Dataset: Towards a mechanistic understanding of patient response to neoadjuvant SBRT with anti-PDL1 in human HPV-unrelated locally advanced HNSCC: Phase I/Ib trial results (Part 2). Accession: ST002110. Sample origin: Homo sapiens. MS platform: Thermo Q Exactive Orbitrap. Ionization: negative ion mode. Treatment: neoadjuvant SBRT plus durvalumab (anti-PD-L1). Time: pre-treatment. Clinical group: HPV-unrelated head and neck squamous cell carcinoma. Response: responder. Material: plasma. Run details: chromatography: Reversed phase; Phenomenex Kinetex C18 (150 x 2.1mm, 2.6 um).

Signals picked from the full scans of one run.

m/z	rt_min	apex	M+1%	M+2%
232.965	0.79	4.2e5	4	-
326.930	0.79	2.5e5	-	-
258.942	0.80	4.2e5	4	-
190.954	0.81	8.3e5	-	-
162.959	0.82	6.1e5	-	-
228.931	0.82	4.0e5	-	-
256.927	0.82	2.7e5	-	-
204.970	0.82	2.4e5	-	-
188.938	0.85	2.3e5	-	-
180.066	0.87	5.4e5	9	-
130.086	0.88	1.3e6	6	-
134.893	0.88	7.3e5	-	-
136.890	0.88	2.2e5	-	-
75.007	0.92	2.6e5	-	-
94.979	0.96	2.7e5	-	-
696.745	0.97	4.6e5	-	-
100.998	0.98	2.6e5	-	-
634.744	1.01	3.8e5	-	-
276.799	1.01	2.5e5	-	-
126.904	1.01	4.5e7	-	-
440.860	1.01	3.2e6	10	-
568.772	1.01	2.8e6	11	1
380.714	1.01	1.2e6	-	-
398.849	1.01	9.0e5	-	-
526.761	1.01	8.5e5	-	-
680.750	1.01	7.8e5	14	2
312.948	1.01	4.6e5	10	-
458.871	1.01	3.7e5	11	-
94.979	1.07	2.4e5	-	-
146.960	1.08	5.6e5	-	-
160.976	1.08	2.4e5	-	-
129.054	1.23	2.7e5	-	-
203.092	1.30	1.9e6	9	1
134.893	1.37	5.4e5	-	-
164.071	1.37	4.7e5	9	-
98.023	1.67	3.7e5	-	-
85.003	1.68	2.5e5	-	-
174.955	1.72	1.9e6	-	-
112.984	1.72	1.1e6	-	-
68.013	1.72	4.9e5	-	-
115.050	1.72	4.1e5	-	-
113.034	1.72	3.7e5	-	-
92.024	1.72	2.7e5	-	-
83.024	1.73	2.4e6	3	-
121.028	1.73	1.4e6	6	-
103.013	1.73	1.3e6	3	-
165.065	1.73	8.9e5	-	-
263.104	1.73	5.6e5	12	-
109.039	1.73	4.9e5	7	-
99.018	1.73	4.5e5	-	-
271.070	1.73	4.4e5	-	-
187.097	1.73	3.2e5	-	-
86.023	1.73	3.0e5	-	-
97.039	1.73	2.8e5	-	-
217.107	1.73	2.6e5	-	-
331.140	1.73	9.5e6	16	2
203.082	1.73	9.4e6	12	-
312.823	1.73	1.1e6	3	-
172.990	1.73	6.7e5	6	-
353.121	1.73	3.8e5	-	-
82.028	1.73	3.1e5	-	-
257.139	1.73	3.0e5	-	-
246.075	1.73	2.6e5	-	-
359.171	1.74	1.6e7	18	2
224.061	1.74	5.1e6	19	-
212.002	1.74	4.4e6	8	4
179.057	1.74	3.2e6	7	-
463.255	1.74	2.7e6	24	4
179.081	1.74	1.8e6	21	-
116.927	1.74	1.7e6	-	-
261.134	1.74	1.3e6	12	-
238.077	1.74	1.1e6	20	-
485.237	1.74	8.5e5	-	-
215.128	1.74	7.9e5	14	-
309.101	1.74	6.4e5	-	-
225.069	1.74	6.4e5	-	-
381.153	1.74	5.1e5	-	-
173.117	1.74	4.9e5	-	-
153.018	1.74	4.0e5	-	-
225.060	1.74	4.0e5	18	-
256.155	1.74	3.6e5	-	-
188.951	1.74	3.4e5	-	-
397.150	1.74	2.8e5	-	-
143.070	1.74	2.7e5	-	-
157.122	1.74	2.5e5	9	-
117.927	1.74	2.4e5	-	-
190.948	1.74	2.4e5	-	-
311.666	1.74	1.8e6	32	-
254.623	1.74	1.2e6	37	-
263.628	1.74	7.9e5	28	-
178.066	1.74	3.7e5	-	-
624.339	1.74	3.7e5	-	-
91.029	1.74	3.3e5	-	-
124.050	1.74	2.8e5	-	-
214.144	1.74	2.7e5	-	-
294.055	1.75	4.6e6	11	4
168.988	1.75	1.5e6	-	-
212.979	1.75	6.0e5	-	-
157.086	1.75	5.2e5	9	-
187.006	1.75	3.9e5	10	-
270.171	1.75	3.4e5	-	-
185.074	1.75	2.9e5	-	-
289.165	1.75	2.2e5	16	-
255.630	1.75	2.3e6	28	-
280.622	1.75	4.9e5	29	-
512.269	1.75	2.2e5	-	-
203.128	1.76	3.3e5	10	-
245.048	1.77	1.7e6	10	-
171.102	1.77	8.6e5	10	-
115.075	1.77	5.3e5	6	-
206.942	1.77	3.6e5	-	-
299.111	1.77	1.8e6	13	-
217.017	1.77	4.2e5	-	-
289.082	1.77	3.5e5	15	-
536.132	1.77	3.0e5	-	-
231.123	1.78	1.9e8	12	1
463.255	1.78	3.5e6	26	5
471.208	1.78	1.5e6	23	-
83.049	1.78	1.5e6	-	-
485.236	1.78	1.0e6	27	-
267.100	1.78	9.2e5	11	26
361.081	1.78	8.9e5	15	-
217.002	1.78	4.5e5	7	-
81.033	1.78	3.8e5	-	-
375.097	1.78	3.3e5	16	-
127.039	1.78	3.1e5	-	-
547.207	1.78	2.9e5	29	-
733.332	1.78	2.8e5	-	-
443.155	1.78	2.6e5	27	-
413.200	1.78	2.4e5	-	-
369.174	1.78	2.2e5	-	-
243.123	1.78	3.5e5	-	-
221.081	1.78	3.4e5	13	-
202.987	1.79	8.6e5	6	-
159.102	1.79	2.9e5	10	-
174.955	1.79	2.1e6	4	1
188.971	1.79	1.4e6	4	-
299.044	1.79	5.4e5	-	-
214.144	1.79	3.4e5	-	-
248.080	1.79	2.9e5	16	-
146.960	1.79	2.3e5	-	-
185.117	1.80	5.5e5	10	-
294.055	1.81	3.6e6	12	5
367.158	1.81	1.9e6	21	-
359.171	1.81	2.1e7	19	3
239.077	1.81	6.2e6	4	7
285.083	1.81	4.2e6	8	7
179.081	1.81	1.9e6	18	-
299.099	1.81	1.6e6	10	7
275.054	1.81	7.7e5	8	44
381.153	1.81	5.1e5	21	-
240.077	1.81	3.7e5	19	-
369.174	1.82	3.0e6	19	4
360.101	1.83	5.0e6	20	31
245.139	1.83	5.9e5	12	-
252.044	1.83	2.8e7	11	4
156.011	1.83	1.6e6	7	4
448.306	1.83	7.8e5	24	4
320.032	1.83	2.6e5	10	-
228.160	1.84	9.6e5	12	-
134.893	1.84	4.9e5	-	-
507.223	1.84	3.5e5	30	-
215.128	1.84	2.5e5	13	-
578.346	1.84	2.2e5	30	6
389.181	1.84	5.1e6	20	3
173.117	1.84	7.9e5	10	-
564.330	1.84	4.8e5	32	8
221.121	1.86	1.7e6	7	3
171.102	1.86	7.5e5	8	-
207.105	1.86	7.0e5	6	4
229.144	1.87	4.1e5	11	-
241.144	1.87	3.4e5	14	-
144.044	1.87	1.2e6	9	-
242.176	1.88	4.8e6	14	-
273.134	1.90	4.0e5	-	-
417.213	1.91	5.9e6	22	4
277.184	1.91	6.8e5	13	-
297.153	1.92	7.1e5	15	4
540.330	1.92	6.9e5	26	5
273.171	1.92	6.6e5	14	-
545.260	1.92	5.6e5	25	-
554.346	1.92	3.6e5	28	6
187.133	1.92	2.3e5	-	-
265.148	1.93	2.3e6	12	4
243.160	1.94	1.3e6	14	-
568.362	1.94	5.3e5	28	6
291.200	1.94	3.9e5	15	-
582.378	1.94	3.0e5	31	6
311.169	1.95	1.8e6	17	4
267.124	1.96	7.5e5	14	-
309.174	1.96	2.5e5	15	-
329.233	1.96	5.5e5	18	-
325.184	1.97	1.2e6	19	4
445.244	1.98	1.7e6	24	4
573.291	1.98	8.9e5	31	-
165.091	1.98	6.9e5	11	-
339.200	1.99	1.0e6	20	4
351.203	1.99	2.3e5	18	-
540.330	2.02	1.5e6	28	5
554.346	2.02	1.1e6	29	5
293.176	2.02	3.1e5	17	-
103.016	2.13	2.3e5	-	-
157.122	2.13	6.7e5	-	-
124.014	2.18	1.6e6	-	-
99.018	2.18	1.0e6	-	-
118.003	2.18	8.7e5	5	-
100.998	2.18	8.1e5	-	-
132.019	2.18	6.7e5	-	-
97.003	2.18	5.1e5	-	-
80.000	2.18	4.6e5	-	-
94.003	2.18	4.5e5	-	-
103.016	2.18	4.4e5	-	-
123.030	2.18	4.4e5	-	-
107.011	2.18	4.0e5	-	-
136.014	2.18	2.9e5	-	-
138.030	2.18	2.8e5	-	-
109.003	2.18	2.4e5	-	-
133.998	2.18	2.3e5	-	-
150.030	2.18	2.2e5	-	-
141.019	2.21	1.3e6	7	3
143.035	2.21	1.0e6	-	-
170.046	2.21	1.0e6	8	7
134.035	2.21	9.7e5	7	-
159.030	2.21	9.4e5	8	-
145.014	2.21	9.1e5	-	-
174.041	2.21	7.7e5	-	-
156.030	2.21	7.5e5	-	-
155.035	2.21	6.5e5	-	-
142.015	2.21	6.2e5	6	-
161.046	2.21	6.1e5	-	-
158.046	2.21	5.7e5	7	21
182.046	2.21	5.1e5	9	10
144.019	2.21	5.0e5	-	-
168.030	2.21	4.5e5	-	-
130.027	2.21	4.4e5	-	-
146.035	2.21	4.1e5	-	-
146.046	2.21	3.8e5	-	-
188.057	2.21	3.3e5	-	-
198.041	2.21	3.0e5	-	-
169.051	2.21	2.8e5	-	-
184.025	2.21	2.7e5	-	-
183.041	2.21	2.7e5	-	-
128.011	2.21	2.6e5	-	-
166.015	2.21	2.5e5	-	-
160.025	2.21	2.4e5	-	-
195.042	2.21	2.4e5	-	-
132.030	2.21	2.3e5	-	-
131.035	2.22	3.6e6	6	-
147.030	2.22	2.5e6	-	-
120.019	2.22	2.2e6	-	-
122.035	2.22	1.6e6	-	-
116.024	2.22	1.3e6	-	-
117.019	2.22	1.2e6	5	25
133.014	2.22	7.3e5	5	20
186.041	2.22	5.1e5	-	-
173.046	2.22	4.6e5	-	-
135.030	2.22	4.5e5	-	-
89.013	2.22	4.4e5	-	-
149.046	2.22	4.0e5	-	-
121.027	2.22	3.2e5	-	-
171.030	2.22	3.1e5	-	-
121.014	2.22	2.4e5	-	-
106.040	2.22	1.0e7	-	-
90.008	2.22	3.0e6	5	1
83.024	2.22	2.4e6	3	-
92.024	2.22	2.0e6	4	2
93.008	2.22	1.6e6	4	-
108.019	2.22	1.5e6	4	2
107.035	2.22	1.2e6	-	-
118.040	2.22	7.4e5	-	-
104.024	2.22	6.9e5	-	-
66.008	2.22	6.8e5	-	-
69.008	2.22	5.2e5	-	-
102.008	2.22	5.1e5	-	-
163.025	2.22	4.3e5	-	-
107.024	2.22	3.8e5	-	-
65.997	2.22	3.7e5	-	-
95.024	2.22	3.7e5	-	-
119.035	2.22	2.9e5	-	-
110.035	2.22	2.8e5	-	-
148.050	2.22	2.7e5	-	-
136.050	2.22	2.6e5	-	-
123.019	2.22	2.2e5	-	-
68.013	2.22	2.2e5	-	-
65.013	2.24	1.2e6	-	-
144.043	2.24	3.6e5	-	-
98.011	2.24	3.4e5	-	-
172.025	2.26	4.1e5	-	-
144.030	2.26	2.9e5	-	-
213.052	2.26	2.8e5	-	-
197.057	2.28	3.0e5	-	-
196.062	2.28	2.8e5	10	-
158.035	2.28	2.5e5	-	-
142.040	2.28	2.5e5	-	-
145.051	2.33	1.5e6	-	-
157.051	2.33	9.9e5	-	-
130.040	2.33	8.8e5	8	-
91.029	2.33	6.4e5	5	-
107.043	2.33	5.4e5	-	-
172.062	2.33	4.9e5	8	-
184.062	2.33	4.0e5	10	-
200.057	2.33	2.3e5	-	-
157.014	2.33	2.2e5	-	-
199.169	2.39	6.7e5	-	-
390.312	2.39	3.8e5	-	-
297.047	2.39	2.5e5	-	-
376.297	2.39	2.2e5	-	-
277.217	2.54	4.1e5	22	-
389.309	2.55	1.5e6	-	-
375.293	2.55	8.8e5	-	-
327.233	2.55	2.4e5	-	-
227.201	2.67	1.1e6	15	-
253.217	2.71	7.8e5	17	-
279.233	2.77	5.3e6	20	2
241.217	2.87	3.0e5	14	-
103.016	2.94	2.3e5	-	-
103.016	3.03	2.3e5	-	-
255.232	3.10	1.7e7	17	1
585.528	3.10	3.4e5	46	-
511.472	3.10	3.2e5	-	-
134.893	3.13	2.4e5	-	-
611.544	3.13	2.2e5	46	-
281.248	3.14	1.3e7	19	2
563.504	3.14	2.4e5	40	-
103.016	3.15	3.8e5	-	-
103.016	3.20	4.0e5	-	-
92.024	3.27	2.2e6	4	-
120.019	3.27	2.0e6	-	-
93.008	3.27	1.5e6	4	-
116.024	3.27	1.3e6	7	-
159.030	3.27	8.2e5	-	-
118.003	3.27	7.3e5	-	-
91.029	3.27	7.0e5	6	12
133.014	3.27	6.4e5	-	-
132.019	3.27	5.7e5	-	-
89.013	3.27	5.0e5	-	-
102.008	3.27	4.8e5	-	-
103.016	3.27	4.4e5	-	-
100.998	3.27	4.0e5	-	-
80.000	3.27	3.9e5	-	-
97.003	3.27	3.8e5	-	-
146.035	3.27	3.7e5	-	-
95.024	3.27	3.7e5	-	-
119.024	3.27	3.0e5	-	-
98.011	3.27	3.0e5	-	-
119.035	3.27	2.9e5	-	-
136.014	3.27	2.3e5	-	-
174.041	3.27	5.8e5	-	-
171.030	3.27	2.6e5	-	-
90.008	3.30	3.0e6	4	-
141.019	3.30	1.2e6	-	-
117.019	3.30	1.1e6	-	-
143.035	3.30	1.1e6	-	-
145.014	3.30	7.4e5	-	-
66.008	3.30	6.0e5	-	-
182.046	3.30	5.6e5	-	-
94.003	3.30	4.0e5	-	-
65.997	3.30	3.4e5	-	-
183.041	3.30	2.6e5	-	-
184.025	3.30	2.5e5	-	-
128.011	3.30	2.3e5	-	-
166.015	3.30	2.3e5	-	-
131.035	3.30	3.7e6	6	-
147.030	3.30	2.0e6	-	-
170.046	3.30	9.9e5	-	-
156.030	3.30	7.0e5	-	-
155.035	3.30	6.7e5	-	-
161.046	3.30	5.4e5	-	-
142.015	3.30	5.1e5	7	-
168.030	3.30	4.6e5	-	-
144.019	3.30	4.5e5	-	-
186.041	3.30	4.1e5	-	-
173.046	3.30	4.0e5	-	-
144.043	3.30	4.0e5	-	-
146.046	3.30	3.5e5	-	-
172.025	3.30	3.4e5	-	-
163.025	3.30	3.0e5	-	-
188.057	3.30	2.9e5	-	-
196.062	3.30	2.9e5	-	-
209.057	3.30	2.4e5	-	-
167.035	3.30	2.4e5	-	-
211.073	3.30	2.2e5	-	-
123.030	3.31	3.3e5	-	-
195.042	3.33	2.4e5	-	-
184.062	3.33	4.3e5	-	-
197.057	3.33	3.1e5	-	-
213.052	3.33	2.2e5	-	-
65.013	3.34	1.2e6	-	-
104.024	3.34	7.2e5	-	-
130.027	3.34	4.3e5	-	-
107.024	3.34	3.6e5	-	-
107.011	3.34	3.6e5	-	-
149.046	3.34	3.2e5	-	-
121.027	3.34	2.6e5	-	-
144.030	3.34	2.7e5	-	-
142.040	3.34	2.7e5	-	-
169.038	3.34	2.2e5	-	-
134.035	3.35	8.5e5	6	-
158.046	3.35	5.6e5	7	-
135.030	3.35	4.0e5	-	-
